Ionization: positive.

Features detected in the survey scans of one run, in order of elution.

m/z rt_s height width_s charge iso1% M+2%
424.374 995 1.9e1 8 - - -
438.387 995 1.5e1 5 - - -
526.526 996 4.6e1 5 - - -
659.616 996 4.4e1 11 - - -
549.513 996 3.6e1 8 - - -
682.622 996 2.7e1 6 - - -
429.320 996 2.7e1 6 - - -
625.526 996 2.2e1 3 - - -
577.399 996 1.4e1 6 - - -
637.637 996 5.5e1 6 - - -
524.514 996 5.3e1 4 - - -
630.607 996 4.8e1 4 - - -
686.654 996 4.7e1 7 - - -
655.594 996 3.1e1 5 - - -
440.360 996 2.2e1 6 - - -
527.425 996 2.0e1 5 - - -
715.696 996 2.0e1 8 - - -
728.689 996 1.8e1 5 - - -
338.347 997 4.7e1 20 1 35 -
601.551 997 4.4e1 10 - - -
610.189 997 3.8e1 3 - - -
668.632 997 3.7e1 10 - - -
629.579 997 3.4e1 6 - - -
766.728 997 1.5e1 4 - - -
764.723 997 1.4e1 4 - - -
540.553 997 4.9e1 5 - - -
357.265 997 3.7e1 5 - - -
718.717 997 3.1e1 4 - - -
712.667 997 2.6e1 6 - - -
612.648 997 2.5e1 3 - - -
719.569 997 2.0e1 4 - - -
542.569 997 1.9e1 8 - - -
170.097 997 1.9e1 7 - - -
616.587 998 5.8e1 3 - - -
562.550 998 4.6e1 6 - - -
581.586 998 4.5e1 8 - - -
534.505 998 4.0e1 5 - - -
530.453 998 2.2e1 4 - - -
313.243 998 2.1e1 4 - - -
603.565 999 3.7e1 4 - - -
